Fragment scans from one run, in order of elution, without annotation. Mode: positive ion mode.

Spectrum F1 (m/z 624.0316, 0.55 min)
Ion m/z	Int. (%)
331.954	2
393.969	3
413.977	2
415.972	2
455.986	3
475.994	3
477.989	5
540.006	14
558.017	4
622.029	100
624.033	2

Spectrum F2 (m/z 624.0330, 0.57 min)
Ion m/z	Int. (%)
331.953	2
393.971	3
413.975	2
455.986	3
475.993	3
477.988	5
540.005	13
558.015	4
622.029	100
624.034	2

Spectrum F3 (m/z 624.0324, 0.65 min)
Ion m/z	Int. (%)
331.953	2
393.970	3
415.971	2
455.986	3
475.992	3
477.988	6
540.004	15
558.015	4
622.029	100
624.033	2

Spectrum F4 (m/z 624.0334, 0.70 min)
Ion m/z	Int. (%)
393.969	3
413.975	2
415.971	3
455.986	4
475.992	3
477.987	6
540.005	12
558.014	4
622.029	100
624.031	2

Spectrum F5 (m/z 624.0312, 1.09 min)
Ion m/z	Int. (%)
331.954	2
351.960	3
393.971	3
413.975	3
415.971	2
455.988	3
475.992	3
477.989	6
540.005	14
558.016	5
622.029	100
624.035	3

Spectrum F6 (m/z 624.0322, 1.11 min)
Ion m/z	Int. (%)
393.969	4
415.973	2
475.993	3
477.990	5
540.004	11
558.016	4
622.029	100
624.034	2

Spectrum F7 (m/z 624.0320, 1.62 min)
Ion m/z	Int. (%)
331.954	2
393.970	4
413.978	2
415.973	2
455.987	3
475.993	4
477.989	5
540.005	13
558.018	5
622.029	100
624.035	3

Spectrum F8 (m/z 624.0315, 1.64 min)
Ion m/z	Int. (%)
393.971	3
415.971	2
455.987	2
475.993	4
477.989	6
540.006	15
558.015	4
622.029	100
624.033	2

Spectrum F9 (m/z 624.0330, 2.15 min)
Ion m/z	Int. (%)
393.971	4
413.976	3
415.972	2
475.995	3
477.990	5
540.005	13
558.014	5
622.029	100

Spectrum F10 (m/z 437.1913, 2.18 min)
Ion m/z	Int. (%)
120.006	12
137.960	8
139.004	10
159.979	10
164.933	12
166.147	8
179.051	10
191.022	8
198.985	9
201.017	10
203.070	9
270.919	11
294.775	9
307.204	10
313.201	11
315.852	9
369.171	10
380.865	10
413.149	11
435.077	8
435.218	8
437.190	100

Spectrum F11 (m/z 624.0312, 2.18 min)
Ion m/z	Int. (%)
331.953	2
393.971	3
413.977	3
415.969	3
455.987	4
475.990	3
477.989	6
540.004	14
558.015	5
622.028	100
624.033	2

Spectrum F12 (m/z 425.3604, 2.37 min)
Ion m/z	Int. (%)
91.056	13
129.056	21
133.101	9
150.049	10
150.127	10
151.049	12
157.121	14
164.932	10
169.117	11
180.907	11
189.002	10
205.928	10
210.186	12
219.209	9
260.092	11
269.073	9
293.191	9
317.217	10
357.141	10
371.156	9
423.067	10
425.359	100

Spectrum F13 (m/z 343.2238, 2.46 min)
Ion m/z	Int. (%)
105.033	11
121.025	12
126.098	12
143.085	12
147.043	8
149.094	11
157.064	9
163.077	26
170.963	11
173.129	9
175.104	10
177.162	9
213.049	10
213.081	11
224.881	11
227.185	11
234.110	10
269.153	11
297.175	11
302.214	10
341.204	13
343.225	100

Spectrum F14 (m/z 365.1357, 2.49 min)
Ion m/z	Int. (%)
95.089	13
109.101	24
131.091	13
134.103	10
149.021	11
151.944	10
161.098	10
177.164	10
178.995	10
192.123	10
198.957	10
204.886	10
213.093	10
243.097	16
261.122	13
298.222	10
315.262	10
336.276	10
339.078	10
345.240	10
346.138	10
365.135	100

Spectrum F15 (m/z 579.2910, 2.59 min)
Ion m/z	Int. (%)
138.091	4
176.073	4
279.233	6
283.219	5
293.212	4
301.139	100
301.193	8
302.145	27
303.229	4
305.249	4
306.152	4
311.217	4
319.143	4
320.158	4
321.236	5
323.218	4
323.253	6
327.227	12
339.196	4
345.240	7
354.191	5
381.319	4

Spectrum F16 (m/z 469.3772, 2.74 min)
Ion m/z	Int. (%)
100.990	4
104.971	4
140.070	5
147.127	8
159.085	7
167.037	5
179.002	5
191.107	4
196.063	5
202.910	5
226.062	5
234.231	6
287.174	71
288.183	7
295.178	5
315.110	6
327.232	5
379.319	5
382.185	4
429.166	8
467.364	10
469.376	100

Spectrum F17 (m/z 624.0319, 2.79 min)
Ion m/z	Int. (%)
393.970	3
415.971	3
455.986	3
475.992	3
477.987	6
540.005	13
558.014	4
622.029	100
624.033	3

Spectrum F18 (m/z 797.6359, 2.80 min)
Ion m/z	Int. (%)
142.949	2
285.159	2
287.172	10
288.179	3
305.244	11
349.235	6
349.269	8
350.226	3
350.266	4
351.190	2
351.249	100
352.252	23
353.257	5
467.359	13
468.369	2
469.329	4
469.375	54
470.380	17
471.379	3
473.160	3

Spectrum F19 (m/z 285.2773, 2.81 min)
Ion m/z	Int. (%)
95.087	53
107.085	61
109.102	37
119.085	41
123.118	39
131.087	43
145.098	40
147.079	52
149.134	61
150.136	57
159.078	45
159.117	36
173.135	47
177.126	46
181.158	49
187.116	54
188.110	43
189.126	59
201.127	100
242.164	38
243.175	38
269.226	51

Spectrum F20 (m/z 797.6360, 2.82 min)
Ion m/z	Int. (%)
287.173	9
288.175	4
305.244	13
349.234	3
349.272	6
350.271	6
351.249	100
352.254	21
353.257	4
467.363	10
468.362	4
469.327	4
469.376	54
470.380	17
471.385	3

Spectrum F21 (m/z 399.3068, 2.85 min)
Ion m/z	Int. (%)
109.105	9
111.087	10
117.959	8
131.088	8
148.122	8
163.043	9
178.166	10
215.087	9
256.090	9
261.086	8
285.216	13
287.231	8
341.795	8
343.215	8
343.244	9
353.155	9
354.168	8
356.228	9
357.332	8
379.313	8
380.210	10
399.307	100

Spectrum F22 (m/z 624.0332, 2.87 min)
Ion m/z	Int. (%)
351.958	2
393.969	3
415.972	2
455.986	2
475.992	3
477.988	6
540.005	13
558.016	4
622.028	100
624.029	4

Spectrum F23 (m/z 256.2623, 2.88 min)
Ion m/z	Int. (%)
95.089	4
97.070	6
100.074	4
102.091	11
116.109	5
120.078	4
125.093	4
130.120	8
136.113	8
139.111	4
144.141	4
145.101	4
149.127	4
158.155	4
172.171	4
187.178	5
193.102	4
199.069	4
208.047	4
214.130	4
239.244	4
256.263	100

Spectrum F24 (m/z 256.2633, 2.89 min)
Ion m/z	Int. (%)
91.054	13
95.085	7
96.080	7
102.095	14
106.079	8
109.101	8
109.137	7
119.084	12
133.990	8
141.977	7
149.089	8
158.154	8
168.077	7
168.110	8
172.116	7
182.104	8
193.160	8
227.952	7
228.890	8
229.998	8
240.150	7
256.263	100

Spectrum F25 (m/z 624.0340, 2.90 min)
Ion m/z	Int. (%)
331.953	2
393.969	4
415.971	2
455.987	3
475.993	4
477.990	6
540.005	13
558.014	4
622.029	100
624.034	3

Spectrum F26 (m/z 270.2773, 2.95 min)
Ion m/z	Int. (%)
105.068	42
109.104	39
119.086	84
131.088	69
135.081	69
145.100	85
148.083	67
155.082	59
157.100	59
158.156	43
163.112	67
163.143	41
169.106	73
171.114	60
185.132	40
187.150	39
188.122	100
189.125	50
201.161	77
255.213	70
258.193	93
270.279	69

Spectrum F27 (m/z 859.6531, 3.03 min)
Ion m/z	Int. (%)
189.019	2
211.095	2
217.045	2
287.172	5
288.174	3
295.076	2
301.142	7
301.216	2
329.188	2
357.006	2
413.265	100
414.268	21
415.266	7
417.368	2
467.379	2
469.376	18
470.391	5
520.354	2
579.379	2

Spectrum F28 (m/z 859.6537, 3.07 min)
Ion m/z	Int. (%)
243.847	7
275.083	8
283.052	7
301.136	10
313.014	7
350.147	7
397.170	7
411.073	6
413.264	100
414.266	34
415.272	9
416.168	6
419.224	9
441.301	10
442.304	7
454.290	8
469.378	24
470.321	6
470.382	13
481.129	8
508.075	6
695.446	8

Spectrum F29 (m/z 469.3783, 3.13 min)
Ion m/z	Int. (%)
104.971	9
105.979	2
164.927	2
274.269	2
285.158	3
286.168	2
287.174	67
287.231	2
288.177	10
289.179	2
304.371	2
305.186	2
307.183	2
342.049	2
369.221	2
400.795	2
401.135	2
417.362	2
466.559	2
467.357	8
467.541	2
469.378	100

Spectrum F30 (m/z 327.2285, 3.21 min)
Ion m/z	Int. (%)
118.963	12
153.125	17
157.952	13
160.025	11
165.937	11
193.118	11
194.192	15
197.131	13
211.202	12
221.129	12
230.891	13
233.901	18
234.116	12
235.888	13
278.032	13
286.269	11
297.303	12
307.239	12
309.209	14
310.309	16
325.254	11
327.229	100

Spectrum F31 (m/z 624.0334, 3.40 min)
Ion m/z	Int. (%)
331.955	3
393.970	5
413.977	3
415.972	2
455.988	4
475.993	4
477.990	6
540.005	13
558.015	5
622.029	100
624.038	2

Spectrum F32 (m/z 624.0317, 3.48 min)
Ion m/z	Int. (%)
351.961	2
393.970	4
413.977	3
415.973	2
455.986	4
475.993	3
477.989	7
540.005	14
541.009	3
558.015	5
622.029	100
624.034	2

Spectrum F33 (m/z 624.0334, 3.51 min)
Ion m/z	Int. (%)
331.950	2
393.973	5
413.975	3
415.971	3
455.985	3
475.995	3
477.989	6
540.007	15
541.007	2
558.016	5
622.029	100
624.036	2

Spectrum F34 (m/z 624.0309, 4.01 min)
Ion m/z	Int. (%)
331.952	2
393.970	3
413.976	4
415.973	2
455.985	3
475.993	4
477.988	6
540.006	14
558.015	4
622.029	100
624.034	3

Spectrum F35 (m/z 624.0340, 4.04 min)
Ion m/z	Int. (%)
393.969	3
413.976	3
415.972	2
455.986	3
475.993	4
477.988	7
540.005	13
541.007	2
558.014	5
622.029	100

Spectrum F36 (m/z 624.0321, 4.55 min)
Ion m/z	Int. (%)
393.970	4
415.971	2
455.986	3
475.992	3
477.988	6
540.005	13
558.017	4
622.029	100
624.031	2

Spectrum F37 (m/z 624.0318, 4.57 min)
Ion m/z	Int. (%)
331.954	2
393.970	3
413.975	2
455.987	2
475.992	2
477.989	6
540.005	13
558.015	4
622.029	100
624.033	2

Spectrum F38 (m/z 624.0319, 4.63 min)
Ion m/z	Int. (%)
393.969	4
413.976	2
415.970	2
455.987	3
475.993	3
477.989	5
540.005	13
558.015	5
622.029	100
624.034	2

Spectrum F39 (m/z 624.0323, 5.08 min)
Ion m/z	Int. (%)
331.953	2
393.969	4
413.976	3
455.987	3
475.992	4
477.989	6
540.006	14
558.015	4
622.029	100

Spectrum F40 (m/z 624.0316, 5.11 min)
Ion m/z	Int. (%)
393.969	4
413.977	3
415.972	2
455.986	3
475.993	5
477.988	5
540.005	11
558.015	5
622.029	100
624.031	3

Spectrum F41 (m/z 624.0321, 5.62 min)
Ion m/z	Int. (%)
393.970	3
455.985	3
475.992	2
477.988	5
540.005	13
558.015	4
622.029	100
624.034	2

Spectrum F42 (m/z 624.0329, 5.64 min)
Ion m/z	Int. (%)
331.954	2
393.969	4
413.976	2
455.986	3
475.993	3
477.989	6
540.006	16
558.015	4
622.029	100
624.035	3

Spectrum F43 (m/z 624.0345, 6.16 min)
Ion m/z	Int. (%)
393.970	3
415.970	3
455.986	3
475.992	3
477.988	6
540.005	11
558.015	4
622.029	100
624.032	2

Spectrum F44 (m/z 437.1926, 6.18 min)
Ion m/z	Int. (%)
116.957	11
164.930	17
170.960	12
172.098	10
175.036	10
192.944	11
232.916	11
238.958	14
270.964	10
282.985	12
285.183	12
296.136	10
303.179	10
305.138	11
344.111	9
359.252	10
361.308	11
378.162	10
399.165	9
415.156	11
435.268	9
437.194	100

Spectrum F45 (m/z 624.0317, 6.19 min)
Ion m/z	Int. (%)
393.970	3
413.977	3
415.974	2
455.985	3
475.991	5
477.989	6
540.003	13
558.016	6
622.029	100
624.033	2

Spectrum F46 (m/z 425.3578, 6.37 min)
Ion m/z	Int. (%)
95.054	11
109.106	12
121.030	10
149.043	11
151.010	9
164.935	10
168.055	11
174.933	10
187.078	10
189.169	12
247.052	13
248.986	9
295.233	10
324.319	10
327.189	10
331.178	11
337.188	11
342.847	10
351.197	10
365.168	9
379.164	9
425.361	100

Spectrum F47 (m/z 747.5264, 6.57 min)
Ion m/z	Int. (%)
196.865	2
254.784	2
264.864	2
287.173	8
295.236	2
301.139	100
302.144	19
303.151	4
303.186	3
327.226	2
345.203	2
351.253	4
361.047	2
371.255	2
419.728	2
427.950	2
467.312	2
469.378	23
470.329	2
470.381	8
491.161	2
586.983	3

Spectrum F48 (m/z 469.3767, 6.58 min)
Ion m/z	Int. (%)
110.106	5
129.052	5
151.110	5
163.145	5
166.044	5
199.142	4
243.127	5
257.112	5
258.814	5
287.173	55
288.176	10
291.984	5
292.113	5
301.078	5
314.704	5
325.257	5
327.232	4
341.171	5
412.249	5
427.259	5
467.355	7
469.377	100

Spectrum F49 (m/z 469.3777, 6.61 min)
Ion m/z	Int. (%)
104.970	12
121.102	6
124.986	5
165.090	5
172.170	6
173.140	5
185.017	7
246.106	5
248.084	6
276.959	6
287.174	48
288.175	10
301.140	9
306.208	6
313.102	6
321.240	6
361.806	6
407.227	5
451.046	5
467.362	6
467.533	11
469.379	100

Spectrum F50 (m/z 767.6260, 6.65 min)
Ion m/z	Int. (%)
102.068	2
156.947	3
178.123	2
287.172	9
287.226	2
288.177	3
305.245	5
305.280	3
319.185	3
321.240	100
321.295	4
321.771	2
322.242	33
323.212	8
323.242	8
327.224	4
343.221	3
468.336	3
469.376	35
470.377	9
471.382	3
695.446	3

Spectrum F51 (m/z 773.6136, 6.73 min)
Ion m/z	Int. (%)
307.224	3
321.238	4
323.216	3
323.249	4
325.217	6
325.336	3
327.187	4
327.228	100
327.291	4
328.233	32
328.347	3
329.180	3
341.126	3
349.028	3
349.235	3
351.246	8
357.201	4
467.359	3
468.409	3
469.372	17
470.381	10
471.381	7

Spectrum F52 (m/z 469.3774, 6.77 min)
Ion m/z	Int. (%)
104.972	4
121.106	1
140.067	2
146.068	1
151.866	1
155.017	1
173.134	1
189.122	2
231.051	2
254.943	1
287.174	53
288.179	10
289.176	4
293.151	1
305.181	5
326.100	2
328.206	2
353.259	1
459.776	1
467.358	2
467.398	1
469.376	100

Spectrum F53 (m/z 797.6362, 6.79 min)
Ion m/z	Int. (%)
287.174	10
305.245	10
349.234	4
349.268	4
350.266	3
351.249	100
352.253	21
353.257	2
469.376	58
470.379	20
471.381	2

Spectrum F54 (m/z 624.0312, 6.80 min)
Ion m/z	Int. (%)
393.971	3
455.985	3
475.993	3
477.987	5
540.005	14
558.015	5
622.029	100
624.034	2

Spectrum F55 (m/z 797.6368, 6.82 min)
Ion m/z	Int. (%)
287.174	9
305.243	13
306.247	3
349.270	6
351.251	100
352.254	19
353.258	4
469.377	55
470.380	18
471.382	5
473.152	2

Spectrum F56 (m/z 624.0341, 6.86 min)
Ion m/z	Int. (%)
393.970	3
413.977	2
415.972	2
455.985	2
475.993	3
477.989	7
540.005	12
541.010	3
558.016	4
622.029	100
624.033	2

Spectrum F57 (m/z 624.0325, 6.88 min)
Ion m/z	Int. (%)
393.969	5
413.978	2
455.985	3
475.993	3
477.987	5
540.005	14
541.004	2
558.015	5
622.029	100
624.031	3

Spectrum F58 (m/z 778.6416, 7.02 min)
Ion m/z	Int. (%)
102.889	6
215.213	6
286.249	41
287.176	10
327.224	9
328.232	7
329.207	9
329.243	12
330.251	6
332.256	100
333.001	6
333.203	8
333.263	30
335.173	6
335.209	8
335.252	10
346.208	5
351.249	9
355.205	6
413.257	7
469.378	49
470.377	21

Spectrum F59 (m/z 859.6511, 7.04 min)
Ion m/z	Int. (%)
287.176	6
301.138	11
413.266	100
414.270	30
415.275	4
469.375	28
470.379	11
471.380	3

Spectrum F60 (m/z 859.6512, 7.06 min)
Ion m/z	Int. (%)
151.149	3
217.077	3
287.175	3
298.999	3
301.144	10
302.145	5
365.267	3
373.236	3
396.085	3
412.802	3
413.113	3
413.265	100
414.268	24
415.269	6
415.319	3
416.351	3
417.325	3
431.278	4
467.381	3
469.377	25
470.375	9
472.375	3

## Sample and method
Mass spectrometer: maXis
This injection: run type: blank
Title: Cave Bacteria Metabolic Profiling
Keywords: Cave Bacteria
